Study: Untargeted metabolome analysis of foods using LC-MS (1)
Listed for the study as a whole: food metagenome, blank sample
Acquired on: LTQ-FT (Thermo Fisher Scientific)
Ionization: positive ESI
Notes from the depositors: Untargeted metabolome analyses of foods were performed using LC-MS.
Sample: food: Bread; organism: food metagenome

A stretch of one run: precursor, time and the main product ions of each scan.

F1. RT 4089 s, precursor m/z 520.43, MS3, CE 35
[
181.019 = 10
307.325 = 4
337.342 = 100
443.443 = 6
]

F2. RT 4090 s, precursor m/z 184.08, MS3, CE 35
[
59.907 = 11
86.014 = 100
124.979 = 44
]

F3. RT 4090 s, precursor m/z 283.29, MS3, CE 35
[
82.170 = 5
94.977 = 7
107.047 = 4
121.037 = 6
122.097 = 6
135.064 = 6
136.103 = 14
150.110 = 6
185.156 = 4
248.357 = 13
253.298 = 14
265.308 = 100
266.354 = 9
]

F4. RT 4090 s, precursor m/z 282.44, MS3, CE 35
[
80.947 = 5
95.958 = 5
108.953 = 7
121.180 = 10
136.182 = 7
164.357 = 5
183.175 = 5
185.427 = 7
238.945 = 6
247.400 = 20
248.225 = 9
252.546 = 8
253.320 = 19
264.421 = 17
265.307 = 100
266.188 = 19
]

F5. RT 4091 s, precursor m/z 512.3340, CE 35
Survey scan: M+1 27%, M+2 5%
[
184.081 = 19
494.396 = 100
]

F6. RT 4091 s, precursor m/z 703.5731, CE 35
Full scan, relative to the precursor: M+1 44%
[
578.650 = 4
627.505 = 5
663.944 = 8
680.127 = 7
685.471 = 100
]

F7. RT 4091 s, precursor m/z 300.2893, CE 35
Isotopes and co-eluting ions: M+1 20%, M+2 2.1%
[
283.299 = 100
]

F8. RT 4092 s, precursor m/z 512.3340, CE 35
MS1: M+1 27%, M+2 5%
[
184.015 = 24
185.113 = 4
494.425 = 80
495.409 = 100
]

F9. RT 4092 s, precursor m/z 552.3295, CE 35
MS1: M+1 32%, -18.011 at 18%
[
183.993 = 10
434.282 = 26
452.205 = 4
516.308 = 23
518.453 = 44
534.373 = 100
]

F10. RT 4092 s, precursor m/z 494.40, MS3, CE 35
[
180.946 = 5
184.077 = 6
311.369 = 100
417.330 = 24
476.332 = 6
]

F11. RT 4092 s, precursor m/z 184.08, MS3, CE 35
[
59.858 = 23
85.855 = 100
124.959 = 81
166.102 = 13
]

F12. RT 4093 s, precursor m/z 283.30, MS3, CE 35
[
110.047 = 6
121.074 = 5
122.079 = 8
135.131 = 11
136.088 = 5
150.172 = 6
239.292 = 5
248.299 = 22
253.358 = 17
264.651 = 7
265.278 = 100
266.389 = 5
]

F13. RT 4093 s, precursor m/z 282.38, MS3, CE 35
[
93.057 = 10
95.074 = 5
96.899 = 6
108.902 = 12
112.073 = 11
121.019 = 15
124.228 = 8
135.058 = 12
164.864 = 5
170.136 = 7
238.394 = 5
247.132 = 23
252.418 = 11
253.556 = 15
264.350 = 91
265.325 = 100
266.133 = 11
]

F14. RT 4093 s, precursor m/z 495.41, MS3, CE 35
[
184.132 = 6
220.344 = 7
281.243 = 5
311.253 = 23
312.357 = 100
417.415 = 5
418.385 = 16
477.407 = 13
]

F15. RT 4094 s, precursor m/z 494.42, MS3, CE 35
[
155.267 = 5
166.068 = 6
181.100 = 23
184.341 = 4
209.040 = 10
237.323 = 5
238.248 = 5
281.520 = 10
311.340 = 86
312.317 = 100
417.227 = 23
418.273 = 31
476.734 = 4
]

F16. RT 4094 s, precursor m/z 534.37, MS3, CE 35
[
184.091 = 42
375.101 = 11
434.343 = 100
446.457 = 11
474.293 = 8
516.392 = 82
]

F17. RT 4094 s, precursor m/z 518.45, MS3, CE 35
[
184.018 = 30
500.468 = 100
]

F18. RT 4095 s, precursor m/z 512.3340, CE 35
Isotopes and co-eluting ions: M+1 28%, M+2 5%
[
184.042 = 16
494.505 = 100
]

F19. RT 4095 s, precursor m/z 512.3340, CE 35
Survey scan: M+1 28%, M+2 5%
[
184.076 = 21
494.412 = 100
495.482 = 40
]

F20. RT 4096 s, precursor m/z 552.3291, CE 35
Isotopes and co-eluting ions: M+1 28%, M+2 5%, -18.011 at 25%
[
184.089 = 9
434.347 = 30
516.345 = 20
518.413 = 40
534.336 = 100
]

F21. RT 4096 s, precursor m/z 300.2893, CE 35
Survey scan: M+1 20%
[
265.260 = 5
282.334 = 30
283.250 = 100
]

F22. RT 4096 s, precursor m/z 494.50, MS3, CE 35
[
180.971 = 4
183.957 = 6
199.002 = 6
219.128 = 6
311.322 = 100
417.206 = 29
476.527 = 7
]

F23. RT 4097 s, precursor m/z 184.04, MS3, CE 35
[
59.800 = 18
85.985 = 100
125.064 = 43
166.101 = 5
]

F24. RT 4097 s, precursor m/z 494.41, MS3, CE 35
[
180.967 = 10
184.146 = 5
219.337 = 4
281.265 = 4
311.293 = 100
312.286 = 17
417.207 = 20
418.416 = 5
476.471 = 6
]

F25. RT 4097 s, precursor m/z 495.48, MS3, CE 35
[
180.970 = 7
183.938 = 6
198.871 = 4
238.362 = 4
311.314 = 26
312.323 = 100
417.511 = 10
418.406 = 30
477.453 = 8
]

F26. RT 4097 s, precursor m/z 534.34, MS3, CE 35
[
184.137 = 40
434.309 = 100
446.430 = 6
474.171 = 6
516.318 = 79
]

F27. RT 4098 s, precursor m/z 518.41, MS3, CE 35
[
184.033 = 18
500.470 = 100
]

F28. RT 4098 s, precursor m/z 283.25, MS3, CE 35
[
92.956 = 6
120.981 = 8
121.997 = 5
135.188 = 7
136.127 = 9
248.274 = 23
253.236 = 22
265.267 = 100
266.347 = 8
]

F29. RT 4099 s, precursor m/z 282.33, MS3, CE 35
[
118.892 = 6
120.920 = 4
135.091 = 6
136.932 = 6
140.676 = 4
149.149 = 23
182.248 = 5
184.107 = 10
247.347 = 5
252.258 = 5
254.395 = 6
264.297 = 100
265.239 = 29
]

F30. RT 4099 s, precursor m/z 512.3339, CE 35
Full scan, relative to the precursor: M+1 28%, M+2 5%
[
183.941 = 29
185.132 = 5
494.905 = 35
495.536 = 100
]

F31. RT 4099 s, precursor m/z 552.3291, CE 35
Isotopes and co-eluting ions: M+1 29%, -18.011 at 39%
[
184.135 = 10
434.290 = 32
498.414 = 5
516.313 = 25
518.310 = 38
534.427 = 100
535.247 = 5
]

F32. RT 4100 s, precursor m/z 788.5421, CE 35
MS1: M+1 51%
[
603.567 = 100
]

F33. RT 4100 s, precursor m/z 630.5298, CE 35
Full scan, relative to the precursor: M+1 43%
[
300.375 = 100
]

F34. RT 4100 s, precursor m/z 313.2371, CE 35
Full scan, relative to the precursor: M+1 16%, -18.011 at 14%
[
277.323 = 9
295.286 = 100
]

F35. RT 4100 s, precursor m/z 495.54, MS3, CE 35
[
153.138 = 6
180.950 = 12
184.105 = 10
220.080 = 6
221.947 = 5
238.115 = 5
311.328 = 58
312.381 = 100
418.521 = 13
477.266 = 14
]

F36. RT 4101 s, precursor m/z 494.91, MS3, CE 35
[
164.785 = 6
181.149 = 11
219.520 = 8
238.350 = 23
311.376 = 60
312.445 = 100
418.099 = 8
476.368 = 12
]

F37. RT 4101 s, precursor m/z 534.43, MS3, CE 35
[
183.993 = 25
434.320 = 100
446.268 = 5
516.402 = 51
]

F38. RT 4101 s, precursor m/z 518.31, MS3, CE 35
[
184.155 = 41
500.349 = 100
]

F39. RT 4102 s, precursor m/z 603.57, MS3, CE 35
[
202.998 = 4
209.036 = 13
231.141 = 12
247.259 = 9
263.226 = 17
265.355 = 100
267.140 = 23
319.328 = 15
335.180 = 5
341.373 = 10
529.467 = 11
567.227 = 8
]

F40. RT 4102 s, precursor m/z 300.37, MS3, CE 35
[
134.988 = 7
265.106 = 10
282.398 = 100
]

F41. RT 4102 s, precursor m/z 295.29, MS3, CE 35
[
161.170 = 6
169.013 = 5
179.107 = 6
259.237 = 9
277.230 = 100
]

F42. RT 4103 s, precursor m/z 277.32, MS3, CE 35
[
118.977 = 4
149.009 = 14
161.043 = 5
163.175 = 8
177.080 = 8
179.064 = 8
185.361 = 4
189.297 = 5
193.349 = 10
195.168 = 4
207.165 = 6
231.274 = 8
235.190 = 5
241.295 = 17
249.445 = 7
259.195 = 100
]

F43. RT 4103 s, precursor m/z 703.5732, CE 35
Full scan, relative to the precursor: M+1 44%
[
627.307 = 8
685.570 = 100
686.538 = 32
]

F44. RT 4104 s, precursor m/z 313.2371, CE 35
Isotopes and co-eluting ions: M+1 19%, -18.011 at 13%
[
277.210 = 10
295.252 = 100
]

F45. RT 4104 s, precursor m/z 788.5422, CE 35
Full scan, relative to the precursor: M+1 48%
[
603.535 = 100
690.907 = 4
744.450 = 7
]

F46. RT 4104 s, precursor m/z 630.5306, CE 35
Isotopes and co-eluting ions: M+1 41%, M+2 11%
[
282.499 = 10
300.444 = 100
612.199 = 6
]

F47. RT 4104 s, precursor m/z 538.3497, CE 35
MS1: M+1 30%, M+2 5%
[
184.022 = 15
520.353 = 100
]

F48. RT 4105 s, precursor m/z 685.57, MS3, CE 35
[
374.340 = 31
502.157 = 23
626.356 = 100
]

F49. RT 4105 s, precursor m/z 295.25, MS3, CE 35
[
161.134 = 6
168.929 = 5
179.151 = 6
241.133 = 5
259.334 = 11
277.209 = 100
]

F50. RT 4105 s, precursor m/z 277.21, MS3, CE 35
[
123.198 = 9
130.637 = 5
133.090 = 7
134.909 = 7
151.246 = 6
159.065 = 6
160.915 = 16
163.112 = 7
169.048 = 7
177.116 = 19
179.088 = 6
189.312 = 8
199.071 = 7
215.179 = 8
221.177 = 6
231.216 = 12
241.191 = 18
259.206 = 100
]

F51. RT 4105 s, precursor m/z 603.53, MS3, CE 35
[
263.209 = 100
264.713 = 33
266.891 = 13
277.468 = 18
319.204 = 19
339.527 = 61
]

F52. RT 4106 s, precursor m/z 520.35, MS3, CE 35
[
163.113 = 6
184.058 = 12
245.466 = 7
307.326 = 8
319.256 = 10
337.380 = 100
406.332 = 6
443.318 = 58
502.408 = 37
]

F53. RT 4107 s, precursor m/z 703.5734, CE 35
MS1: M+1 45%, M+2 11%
[
300.264 = 23
531.245 = 5
547.680 = 6
552.037 = 4
596.383 = 7
602.548 = 5
626.285 = 7
645.853 = 5
676.436 = 5
685.586 = 100
686.457 = 47
]

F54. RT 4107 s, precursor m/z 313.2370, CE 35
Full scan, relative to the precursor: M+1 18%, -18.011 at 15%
[
277.274 = 10
295.240 = 100
]

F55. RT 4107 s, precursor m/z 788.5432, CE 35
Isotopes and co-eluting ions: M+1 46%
[
603.520 = 100
]

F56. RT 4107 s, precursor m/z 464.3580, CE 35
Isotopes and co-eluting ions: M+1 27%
[
428.359 = 22
446.383 = 100
]

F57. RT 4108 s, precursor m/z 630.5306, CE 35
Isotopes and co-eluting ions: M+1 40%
[
282.351 = 9
300.363 = 100
464.898 = 8
553.388 = 4
558.745 = 4
567.473 = 5
584.382 = 4
612.573 = 9
]

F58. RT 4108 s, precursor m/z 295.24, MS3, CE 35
[
161.058 = 6
168.967 = 5
179.133 = 6
231.313 = 4
241.168 = 5
259.255 = 10
277.228 = 100
]

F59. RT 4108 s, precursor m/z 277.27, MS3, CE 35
[
109.077 = 4
150.966 = 4
161.015 = 16
163.097 = 10
165.070 = 6
169.150 = 10
170.956 = 12
174.870 = 5
177.115 = 4
187.571 = 4
189.053 = 5
193.068 = 10
231.217 = 22
235.035 = 6
241.263 = 31
259.120 = 100
]

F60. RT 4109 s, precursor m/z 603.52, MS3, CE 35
[
175.250 = 43
191.132 = 23
236.966 = 41
241.073 = 25
244.845 = 36
247.481 = 21
249.158 = 35
255.419 = 6
263.260 = 23
265.351 = 77
267.155 = 20
277.443 = 18
301.244 = 89
319.297 = 100
325.284 = 27
341.183 = 17
532.928 = 46
]

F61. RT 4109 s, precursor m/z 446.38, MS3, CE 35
[
326.425 = 16
368.398 = 7
410.423 = 11
428.410 = 100
]

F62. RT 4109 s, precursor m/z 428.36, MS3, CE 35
[
185.995 = 7
284.092 = 7
302.431 = 6
380.379 = 25
392.302 = 6
398.439 = 52
410.375 = 100
]

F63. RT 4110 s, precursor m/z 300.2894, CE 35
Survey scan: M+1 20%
[
282.305 = 100
]

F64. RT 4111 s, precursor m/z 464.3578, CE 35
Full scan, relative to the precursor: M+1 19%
[
428.426 = 23
446.360 = 100
]

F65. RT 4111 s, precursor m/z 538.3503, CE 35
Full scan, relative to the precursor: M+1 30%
[
183.973 = 16
520.422 = 100
521.410 = 31
]

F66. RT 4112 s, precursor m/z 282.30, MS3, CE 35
[
92.970 = 5
94.977 = 11
96.924 = 4
106.997 = 6
108.997 = 8
121.006 = 18
135.113 = 11
149.094 = 8
247.126 = 8
252.339 = 35
264.292 = 100
265.370 = 14
]

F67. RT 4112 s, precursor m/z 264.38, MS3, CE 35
[
121.145 = 100
135.176 = 78
170.261 = 52
208.405 = 62
235.732 = 55
247.257 = 90
]

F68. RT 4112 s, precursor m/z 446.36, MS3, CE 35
[
326.364 = 18
368.337 = 6
410.388 = 12
428.363 = 100
]

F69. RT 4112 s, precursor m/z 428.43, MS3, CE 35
[
284.509 = 7
302.270 = 6
350.285 = 12
367.927 = 8
379.862 = 6
380.478 = 22
382.519 = 7
392.192 = 21
392.813 = 5
398.465 = 65
410.401 = 100
]

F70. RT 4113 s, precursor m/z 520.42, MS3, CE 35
[
184.001 = 8
263.418 = 6
307.165 = 6
337.281 = 100
338.264 = 11
406.432 = 7
443.304 = 45
502.464 = 11
]

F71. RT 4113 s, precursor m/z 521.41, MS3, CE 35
[
184.009 = 8
246.057 = 5
249.212 = 9
308.673 = 7
320.718 = 4
337.239 = 36
338.384 = 100
407.727 = 6
443.095 = 12
444.356 = 24
499.173 = 5
503.351 = 26
]

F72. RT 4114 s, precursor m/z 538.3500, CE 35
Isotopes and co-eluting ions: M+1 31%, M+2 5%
[
184.007 = 15
520.429 = 100
521.479 = 27
]

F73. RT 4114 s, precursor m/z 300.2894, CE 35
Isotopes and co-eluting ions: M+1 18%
[
282.277 = 100
]

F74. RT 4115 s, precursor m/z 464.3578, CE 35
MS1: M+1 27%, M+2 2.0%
[
428.402 = 19
446.364 = 100
]
